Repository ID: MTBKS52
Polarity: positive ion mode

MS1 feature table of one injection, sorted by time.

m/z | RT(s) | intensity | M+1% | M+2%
303.145 | 207 | 1.5e1 | - | -
100.504 | 208 | 4.1e0 | - | -
787.236 | 208 | 3.0e1 | - | -
446.256 | 209 | 4.1e0 | - | -
583.174 | 210 | 1.6e1 | - | -
155.003 | 211 | 2.2e1 | - | -
611.159 | 211 | 4.2e1 | 39 | -
111.018 | 212 | 1.9e1 | - | -
115.968 | 212 | 9.9e0 | - | -
142.967 | 212 | 1.1e1 | - | -
304.136 | 212 | 1.0e1 | - | -
182.985 | 213 | 1.1e1 | - | -
130.168 | 213 | 4.1e0 | - | -
347.140 | 213 | 2.7e1 | - | -
186.957 | 213 | 2.0e1 | - | -
100.010 | 214 | 3.0e0 | - | -
185.983 | 215 | 1.3e1 | - | -
158.007 | 215 | 1.1e1 | - | -
201.019 | 215 | 7.1e0 | - | -
680.068 | 216 | 2.3e1 | - | -
112.019 | 216 | 1.2e1 | - | -
603.138 | 216 | 2.4e1 | - | -
436.183 | 216 | 2.3e1 | - | -
597.149 | 216 | 1.5e1 | - | -
110.024 | 216 | 9.1e0 | - | -
411.117 | 216 | 5.1e0 | - | -
1215.199 | 217 | 2.3e1 | - | -
693.099 | 217 | 1.8e1 | - | -
318.031 | 217 | 1.3e1 | - | -
143.961 | 217 | 6.1e0 | - | -
436.175 | 218 | 2.4e1 | - | -
130.160 | 218 | 1.5e1 | - | -
438.183 | 219 | 1.4e1 | - | -
437.191 | 219 | 6.1e0 | - | -
112.960 | 219 | 8.9e0 | - | -
178.068 | 219 | 7.1e0 | - | -
544.283 | 219 | 3.0e0 | - | -
127.042 | 220 | 4.1e0 | - | -
288.015 | 220 | 4.1e0 | - | -
637.309 | 220 | 4.1e0 | - | -
128.954 | 221 | 3.4e1 | - | -
155.005 | 221 | 2.2e1 | - | -
147.045 | 222 | 2.3e1 | - | -
159.972 | 222 | 7.1e0 | - | -
145.933 | 223 | 7.1e0 | - | -
130.971 | 224 | 3.3e1 | - | -
112.019 | 224 | 8.1e0 | - | -
169.974 | 224 | 8.1e0 | - | -
111.524 | 225 | 5.1e0 | - | -
727.215 | 225 | 8.4e0 | - | -
155.001 | 226 | 1.9e1 | - | -
158.006 | 226 | 1.1e1 | - | -
433.114 | 226 | 1.3e1 | - | -
614.164 | 228 | 2.3e1 | - | -
688.333 | 228 | 5.1e0 | - | -
579.134 | 229 | 3.7e1 | - | -
102.095 | 229 | 2.6e1 | - | -
187.107 | 229 | 4.1e0 | - | -
406.166 | 229 | 2.1e1 | - | -
100.507 | 229 | 6.1e0 | - | -
303.882 | 229 | 5.1e0 | - | -
186.960 | 230 | 1.8e1 | - | -
338.548 | 231 | 2.6e1 | - | -
149.023 | 231 | 8.1e0 | - | -
145.931 | 231 | 6.4e0 | - | -
633.050 | 231 | 6.1e0 | - | -
1217.241 | 232 | 1.1e1 | - | -
636.083 | 232 | 9.1e0 | - | -
111.984 | 232 | 9.1e0 | - | -
597.136 | 232 | 1.9e1 | - | -
1146.292 | 233 | 2.3e1 | - | -
619.075 | 233 | 2.8e1 | - | -
548.140 | 234 | 2.3e1 | - | -
645.153 | 235 | 1.5e1 | - | -
1276.230 | 236 | 3.8e1 | - | -
627.156 | 236 | 3.4e1 | - | -
333.035 | 236 | 2.4e1 | - | -
663.070 | 236 | 1.7e1 | - | -
110.020 | 236 | 9.1e0 | - | -
515.143 | 236 | 4.2e1 | - | -
333.044 | 236 | 2.2e1 | 26 | -
650.125 | 237 | 4.1e0 | - | -
114.976 | 237 | 8.1e0 | - | -
117.935 | 237 | 3.0e0 | - | -
186.964 | 238 | 1.8e1 | - | -
640.284 | 238 | 1.1e1 | - | -
130.970 | 239 | 2.6e1 | - | -
102.094 | 239 | 2.1e1 | - | -
435.977 | 240 | 4.0e1 | - | -
432.001 | 240 | 3.8e1 | - | -
353.057 | 240 | 3.5e1 | - | -
309.071 | 241 | 1.3e1 | - | -
434.000 | 241 | 1.2e1 | - | -
139.025 | 241 | 5.1e0 | - | -
353.049 | 242 | 3.8e1 | - | -
128.957 | 242 | 3.1e1 | - | -
155.009 | 242 | 2.3e1 | - | -
191.146 | 242 | 2.2e1 | - | -
111.979 | 242 | 9.1e0 | - | -
100.509 | 242 | 6.1e0 | - | -
